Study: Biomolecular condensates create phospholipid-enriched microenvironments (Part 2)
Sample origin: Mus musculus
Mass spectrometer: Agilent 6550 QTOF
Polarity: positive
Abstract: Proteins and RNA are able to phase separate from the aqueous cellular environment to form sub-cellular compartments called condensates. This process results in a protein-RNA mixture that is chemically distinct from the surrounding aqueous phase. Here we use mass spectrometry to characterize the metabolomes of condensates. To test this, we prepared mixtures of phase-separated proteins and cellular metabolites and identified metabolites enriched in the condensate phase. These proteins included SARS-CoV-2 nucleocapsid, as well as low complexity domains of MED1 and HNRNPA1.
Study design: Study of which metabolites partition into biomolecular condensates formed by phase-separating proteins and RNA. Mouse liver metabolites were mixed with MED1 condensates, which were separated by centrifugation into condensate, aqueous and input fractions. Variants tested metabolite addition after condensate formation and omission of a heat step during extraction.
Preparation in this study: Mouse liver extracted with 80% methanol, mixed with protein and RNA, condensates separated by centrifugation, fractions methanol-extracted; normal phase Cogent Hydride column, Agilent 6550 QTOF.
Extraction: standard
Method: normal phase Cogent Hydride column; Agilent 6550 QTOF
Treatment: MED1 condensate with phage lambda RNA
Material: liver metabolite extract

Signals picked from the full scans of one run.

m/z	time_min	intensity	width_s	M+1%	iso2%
504.3	0.99	1.5e6	6	30	6
487.3	0.99	3.0e5	6	29	5
532.4	0.99	8.9e4	6	41	23
565.3	0.99	5.0e4	6	58	-
545.4	1.00	8.9e4	4	44	28
564.4	1.00	5.4e4	4	-	-
550.3	1.00	4.1e4	4	-	-
436.4	1.02	4.0e4	4	34	-
299.2	1.07	7.5e4	14	-	-
314.3	1.10	4.8e4	41	-	-
195.1	1.10	4.5e4	4	-	-
360.3	1.10	4.0e4	27	-	-
385.3	1.12	2.1e5	8	30	12
496.3	1.12	1.1e5	8	32	-
884.5	1.12	1.0e5	6	54	-
849.5	1.12	9.4e4	6	54	22
283.2	1.12	7.7e4	41	-	-
867.5	1.12	5.0e4	7	47	-
370.3	1.12	4.2e4	42	-	-
327.3	1.14	7.0e4	13	-	-
343.3	1.14	4.9e4	16	-	-
123.1	1.14	4.1e4	41	-	-
346.3	1.14	4.1e4	18	-	-
344.3	1.14	4.0e4	41	-	-
316.3	1.14	3.9e4	8	-	-
269.2	1.15	1.1e5	17	-	-
241.2	1.15	8.4e4	41	-	-
227.2	1.15	7.5e4	41	-	-
213.1	1.15	6.1e4	41	-	-
257.2	1.15	5.1e4	15	26	-
246.2	1.15	4.7e4	41	-	-
355.3	1.15	4.0e4	42	31	-
297.3	1.17	7.9e4	28	28	-
311.3	1.17	6.2e4	42	22	-
315.3	1.17	5.8e4	43	-	-
243.2	1.17	5.1e4	41	18	-
328.3	1.17	4.2e4	27	-	-
374.3	1.17	4.1e4	42	-	-
300.3	1.17	4.1e4	9	-	-
327.3	1.19	7.8e4	6	18	-
341.3	1.19	7.2e4	16	20	-
337.3	1.19	6.0e4	9	-	-
372.3	1.19	3.9e4	40	-	-
241.2	1.20	1.0e5	42	20	-
313.3	1.20	9.9e4	11	19	-
299.3	1.20	8.5e4	10	-	-
297.3	1.20	8.1e4	15	28	-
339.3	1.20	7.9e4	12	28	-
283.3	1.20	7.3e4	30	25	-
257.2	1.20	6.5e4	25	-	-
355.3	1.20	5.9e4	9	-	-
329.1	1.20	5.8e4	13	-	-
301.2	1.20	5.7e4	41	-	-
325.3	1.20	5.5e4	40	24	-
276.2	1.20	5.3e4	41	16	-
330.3	1.20	5.0e4	7	25	-
329.3	1.20	5.0e4	15	-	-
195.1	1.20	4.9e4	41	-	-
369.3	1.20	4.5e4	15	27	-
229.1	1.20	4.3e4	41	-	-
357.3	1.20	4.2e4	41	-	-
331.1	1.22	1.4e5	16	13	9
315.1	1.22	1.3e5	14	29	-
482.3	1.22	1.0e5	8	32	9
285.2	1.22	8.9e4	24	18	-
271.2	1.22	7.6e4	41	-	-
271.2	1.22	6.8e4	34	-	-
59.1	1.22	6.6e4	43	-	-
371.3	1.22	4.8e4	15	-	-
517.3	1.22	4.4e4	8	38	-
655.3	1.22	4.2e4	26	-	-
342.3	1.22	4.2e4	41	-	-
199.1	1.22	4.2e4	41	-	-
338.3	1.22	4.0e4	9	-	-
464.3	1.24	2.6e5	8	30	9
500.3	1.24	1.4e5	7	29	-
914.4	1.25	4.4e4	5	65	-
869.4	1.27	3.5e6	7	56	16
927.4	1.27	1.9e5	8	62	18
792.6	1.27	9.6e4	7	60	-
853.4	1.27	6.7e4	5	64	-
686.6	1.27	5.6e4	8	42	-
714.6	1.27	5.1e4	7	47	-
801.6	1.28	2.5e5	9	51	15
663.5	1.30	4.1e6	7	44	10
885.4	1.30	2.8e6	8	56	16
902.4	1.30	7.5e5	9	60	17
680.5	1.30	2.4e5	8	46	10
1345.1	1.30	1.4e5	4	53	-
1345.6	1.30	1.2e5	5	30	-
1344.6	1.30	7.8e4	5	-	-
902.9	1.30	5.1e4	5	-	-
1342.9	1.30	4.7e4	5	84	-
1177.5	1.32	5.8e4	9	71	29
623.4	1.32	5.2e4	6	41	-
721.5	1.33	2.1e5	8	51	13
654.3	1.33	2.1e5	7	36	8
647.5	1.33	8.4e4	9	46	12
943.4	1.33	8.1e4	9	61	21
637.3	1.33	7.3e4	7	40	-
420.3	1.35	2.5e5	5	20	-
391.3	1.35	1.0e5	6	-	-
473.3	1.35	1.0e5	5	42	21
442.3	1.35	6.2e4	5	25	-
149.0	1.37	9.5e4	6	-	-
313.1	1.37	9.3e4	4	32	-
561.5	1.37	5.7e4	5	46	-
369.1	1.37	5.6e4	4	39	-
339.3	1.37	5.4e4	7	-	-
325.3	1.37	5.2e4	6	-	-
163.1	1.37	4.9e4	6	-	-
281.2	1.37	4.1e4	14	-	-
502.3	1.39	1.7e6	5	28	6
485.3	1.39	1.4e6	5	29	6
579.5	1.39	1.1e5	4	-	-
327.1	1.39	8.5e4	4	-	-
438.3	1.39	7.2e4	5	24	-
530.3	1.39	6.2e4	5	-	-
452.3	1.40	8.6e5	6	22	4
543.3	1.40	3.0e5	5	35	-
392.3	1.40	1.4e5	5	-	-
337.2	1.40	7.7e4	6	-	-
133.1	1.40	4.0e4	7	-	-
403.3	1.42	5.6e4	7	-	-
393.3	1.43	1.5e7	7	25	3
376.3	1.43	6.2e6	6	21	3
751.5	1.43	3.7e5	4	49	12
768.5	1.43	1.3e5	4	45	-
401.3	1.43	1.1e5	5	31	-
421.3	1.43	9.4e4	9	31	-
267.2	1.43	8.5e4	5	-	-
366.4	1.43	7.1e4	5	-	-
414.2	1.43	4.9e4	5	-	-
434.3	1.45	1.9e5	5	29	-
209.2	1.45	1.1e5	4	-	-
444.4	1.45	1.0e5	4	-	-
198.2	1.45	8.2e4	4	-	-
254.2	1.45	4.1e4	6	-	-
338.3	1.47	4.6e6	8	21	3
226.2	1.47	7.8e5	7	17	-
228.2	1.47	5.3e5	6	15	-
675.7	1.47	4.9e5	6	49	13
244.2	1.47	2.8e5	6	16	-
399.3	1.47	1.5e5	5	21	-
208.2	1.47	1.2e5	7	-	-
267.2	1.47	6.8e4	11	-	-
191.1	1.47	5.7e4	6	-	-
511.2	1.47	5.6e4	6	36	-
295.2	1.47	5.3e4	12	-	-
334.3	1.47	4.5e4	3	-	-
173.1	1.47	4.3e4	7	-	-
211.2	1.47	4.0e4	17	-	-
354.3	1.48	3.0e5	3	26	7
415.2	1.48	2.7e5	8	26	27
310.3	1.48	9.2e4	8	-	-
355.3	1.48	4.8e4	10	40	-
267.2	1.48	4.4e4	6	-	-
311.2	1.48	4.1e4	9	-	-
336.3	1.50	7.4e5	4	24	-
352.3	1.50	5.6e5	7	26	-
432.2	1.50	1.4e5	8	27	-
368.3	1.50	9.3e4	9	-	-
281.2	1.50	4.6e4	14	-	-
283.2	1.50	4.6e4	4	-	-
387.2	1.52	1.1e6	6	24	4
404.2	1.52	5.6e5	6	26	4
445.2	1.52	1.5e5	6	27	-
350.3	1.52	1.1e5	7	27	-
480.3	1.52	1.1e5	5	29	-
533.3	1.52	7.7e4	5	32	-
333.3	1.52	6.2e4	6	18	-
498.3	1.52	5.5e4	5	-	-
105.1	1.52	4.9e4	7	-	-
334.3	1.52	4.6e4	6	-	-
412.4	1.52	4.5e4	6	-	-
448.4	1.53	7.1e4	4	-	-
370.3	1.55	1.8e5	6	29	20
417.3	1.55	1.5e5	7	32	-
297.2	1.55	7.0e4	12	22	-
283.2	1.55	5.4e4	11	-	-
422.4	1.55	4.8e4	5	40	-
298.3	1.55	4.4e4	7	-	-
325.3	1.55	4.3e4	13	-	-
329.2	1.55	3.9e4	6	-	-
372.3	1.57	7.4e4	13	31	-
269.2	1.57	6.5e4	7	28	-
269.2	1.57	6.4e4	12	28	-
123.1	1.57	5.3e4	15	-	-
353.2	1.57	5.2e4	15	-	-
297.3	1.57	5.1e4	10	30	-
241.2	1.57	5.1e4	12	-	-
313.2	1.57	4.9e4	9	-	-
283.3	1.57	4.9e4	10	-	-
311.3	1.57	4.7e4	13	-	-
296.3	1.57	4.6e4	6	-	-
326.3	1.57	4.1e4	6	-	-
328.3	1.57	4.0e4	6	-	-
327.3	1.57	4.0e4	15	-	-
394.4	1.58	2.3e5	6	29	5
377.3	1.58	7.4e4	6	-	-
386.3	1.58	6.4e4	11	-	-
299.3	1.58	6.4e4	8	-	-
256.2	1.58	6.1e4	6	-	-
420.3	1.58	5.8e4	8	-	-
492.4	1.58	5.4e4	4	-	-
255.2	1.58	5.3e4	12	-	-
165.1	1.58	5.0e4	7	-	-
327.3	1.58	5.0e4	11	31	-
285.2	1.58	4.9e4	10	-	-
438.4	1.60	1.0e5	3	-	-
341.3	1.60	5.0e4	13	-	-
280.3	1.60	4.8e4	7	-	-
380.3	1.60	4.2e4	6	-	-
508.5	1.60	4.1e4	4	-	-
258.2	1.60	4.0e4	5	-	-
458.3	1.60	3.9e4	5	-	-
228.2	1.62	5.3e5	6	15	-
347.2	1.62	7.8e4	7	23	-
466.4	1.62	7.2e4	4	16	-
355.0	1.62	4.3e4	12	-	-
382.0	1.63	9.6e4	21	14	-
401.2	1.63	6.0e4	6	-	-
283.1	1.63	5.7e4	10	-	-
452.4	1.63	4.6e4	6	29	-
384.0	1.63	4.0e4	15	-	-
438.4	1.65	3.9e5	4	26	-
359.3	1.65	6.6e4	6	-	-
214.2	1.65	5.0e4	5	-	-
251.0	1.67	5.8e5	10	3	-
181.0	1.67	2.8e5	4	-	-
59.1	1.67	1.1e5	9	-	-
648.4	1.67	9.8e4	4	36	-
198.1	1.67	9.6e4	4	-	-
424.4	1.67	9.3e4	4	32	-
239.1	1.67	7.4e4	4	-	-
552.5	1.67	7.3e4	4	-	-
279.1	1.67	6.0e4	5	-	-
502.3	1.67	5.1e4	5	-	-
510.4	1.68	8.6e4	4	-	-
560.3	1.68	4.7e4	4	-	-
496.4	1.68	4.5e4	8	-	-
526.4	1.70	4.2e5	4	-	-
570.5	1.70	2.9e5	3	-	-
210.1	1.70	2.5e5	4	-	-
440.3	1.70	2.4e5	4	31	7
464.3	1.70	1.6e5	6	28	-
650.4	1.70	1.3e5	4	-	-
468.4	1.70	1.0e5	3	27	-
387.3	1.70	6.8e4	4	-	-
316.1	1.70	5.9e4	13	-	-
538.3	1.70	5.5e4	6	-	-
369.3	1.70	4.8e4	11	-	-
288.2	1.70	4.6e4	3	-	-
533.3	1.72	2.0e6	4	26	8
516.3	1.72	5.3e5	4	29	9
315.1	1.72	5.0e5	13	5	-
792.6	1.72	3.7e5	4	46	-
766.6	1.72	3.2e5	4	-	-
554.3	1.72	2.0e5	4	-	-
764.5	1.72	1.8e5	4	-	-
539.3	1.72	1.1e5	4	-	-
531.3	1.72	1.1e5	4	32	-
385.2	1.72	5.9e4	6	-	-
466.2	1.72	5.9e4	4	-	-
240.1	1.72	5.8e4	3	-	-
590.2	1.72	5.4e4	4	-	-
496.3	1.72	4.3e4	8	-	-
480.3	1.73	1.3e6	5	27	27
577.5	1.73	1.2e6	4	37	8
603.5	1.73	9.2e5	4	42	-
498.3	1.73	7.8e5	5	30	14
575.5	1.73	5.0e5	4	41	-
549.5	1.73	4.9e5	4	37	-
462.3	1.73	3.2e5	5	31	-
627.5	1.73	1.2e5	5	46	-
514.3	1.73	1.1e5	4	-	-
264.1	1.73	8.1e4	51	-	-
728.6	1.73	4.8e4	5	41	-
419.3	1.73	4.2e4	3	-	-
887.6	1.73	3.9e4	5	-	-
599.5	1.73	3.9e4	4	-	-
614.5	1.76	1.6e5	6	33	-
808.4	1.76	1.1e5	9	40	-
174.1	1.76	4.5e4	16	-	-
307.1	1.78	8.5e6	15	12	2
329.1	1.78	1.3e5	11	-	-
345.1	1.78	5.7e4	11	-	-
600.5	1.78	5.0e4	5	-	-
292.1	1.80	3.0e5	52	-	-
772.6	1.80	1.2e5	5	46	-
59.1	1.81	7.5e4	25	-	-
658.5	1.83	1.6e5	6	34	-
744.6	1.85	4.1e4	5	-	-
213.1	1.91	4.0e4	13	-	-
816.6	1.93	5.5e4	11	48	-
419.1	1.93	3.9e4	37	-	-
269.2	1.98	6.4e4	18	-	-
313.3	2.00	6.5e4	44	-	-
299.3	2.00	5.7e4	42	-	-
355.3	2.00	4.0e4	43	-	-
121.1	2.00	3.9e4	126	-	-
241.2	2.01	7.2e4	30	-	-
297.3	2.01	5.4e4	45	-	-
702.5	2.01	5.2e4	20	39	-
257.2	2.01	4.2e4	47	-	-
201.1	2.03	1.1e5	76	16	-
415.2	2.03	8.4e4	43	22	-
241.2	2.03	5.9e4	19	-	-
227.2	2.03	5.9e4	102	-	-
285.2	2.03	5.8e4	46	-	-
353.2	2.03	5.4e4	123	-	-
308.2	2.05	5.3e4	23	-	-
227.2	2.05	5.0e4	45	-	-
311.3	2.05	4.2e4	43	-	-
255.2	2.06	6.5e4	57	-	-
255.2	2.06	6.2e4	46	-	-
297.2	2.06	5.9e4	118	-	-
327.3	2.06	4.9e4	44	-	-
283.2	2.08	5.2e4	45	-	-
283.3	2.08	5.1e4	24	-	-
285.2	2.08	4.9e4	101	-	-
213.2	2.08	4.5e4	101	-	-
213.2	2.08	4.0e4	46	-	-
269.2	2.10	8.0e4	30	-	-
241.2	2.10	6.8e4	11	-	-
327.3	2.10	4.0e4	50	-	-
271.2	2.11	4.9e4	46	-	-
89.1	2.18	1.9e5	47	-	-
609.1	2.18	4.7e4	105	-	-
114.1	2.19	4.1e4	19	-	-
244.2	2.28	5.3e4	38	-	-
250.1	2.38	1.3e6	24	1	1
251.1	2.39	1.5e5	24	11	-
537.3	2.58	9.4e4	19	37	-
123.1	2.64	1.2e7	20	6	-
373.0	2.64	1.5e5	16	11	-
759.4	2.67	4.4e4	19	48	-
227.2	2.71	5.4e4	7	-	-
213.2	2.71	4.3e4	6	-	-
298.1	2.76	2.8e5	27	15	6
283.3	2.77	4.7e4	71	-	-
271.2	2.77	4.5e4	124	-	-
213.2	2.79	4.5e4	68	-	-
241.2	2.82	6.7e4	93	-	-
255.2	2.86	6.4e4	15	-	-
299.3	2.86	5.0e4	74	-	-
142.0	2.87	5.7e4	16	-	-
158.1	2.91	5.5e4	12	-	-
176.1	2.92	8.2e4	12	-	-
332.1	3.07	4.3e4	137	-	-
61.0	3.09	2.9e5	19	-	-
195.1	3.12	1.0e5	17	-	-
638.1	3.12	5.8e4	111	30	-
901.2	3.15	6.0e4	98	-	-
930.2	3.19	8.3e4	47	39	-
89.1	3.45	1.7e5	68	-	-
153.0	3.58	5.0e4	19	-	-
239.2	3.72	9.6e4	17	-	-
137.0	3.73	1.8e6	21	6	-
269.1	3.77	4.0e5	24	12	-
537.2	3.77	2.1e5	16	26	-
189.1	3.88	1.6e5	119	-	-
268.1	3.98	3.9e5	17	-	-
153.1	4.06	1.0e5	16	-	-
294.1	4.08	4.6e6	284	-	-
132.1	4.08	1.4e5	284	-	-
251.0	4.13	8.4e4	25	-	-
317.1	4.13	7.6e4	36	-	-
295.1	4.16	7.6e5	284	10	-
293.1	4.18	2.4e7	423	-	-
160.1	4.18	3.5e5	285	-	-
346.0	4.18	1.2e5	36	-	-
235.1	4.36	1.5e5	147	-	-
300.2	4.48	5.0e4	22	-	-
284.1	4.56	5.5e4	27	-	-
638.1	4.73	4.3e4	54	-	-
227.2	4.74	6.3e4	23	-	-
930.2	4.92	6.8e4	41	-	-
332.1	4.96	4.2e4	115	-	-
331.1	5.02	3.4e5	132	-	-
764.5	5.19	6.6e4	44	-	-
288.1	5.30	7.3e5	15	10	5
867.2	5.30	2.2e5	15	31	17
575.1	5.30	1.5e5	11	21	-
270.1	5.30	6.9e4	15	-	-
1154.3	5.32	5.9e4	13	44	-
344.2	5.36	6.8e4	19	-	-
136.1	5.37	5.5e5	16	7	-
930.2	5.52	5.5e4	62	-	-
59.1	5.69	5.1e4	96	-	-
744.6	5.72	4.7e4	29	-	-
716.5	5.79	5.2e4	25	45	-
718.5	5.82	5.3e4	26	-	-
690.5	5.88	5.4e4	21	-	-
388.3	5.98	5.3e4	15	-	-
129.1	6.18	5.5e4	205	-	-
159.1	6.25	1.2e5	162	-	-
766.5	6.31	5.6e4	13	-	-
764.5	6.35	1.3e5	12	51	-
740.5	6.40	4.0e4	9	-	-
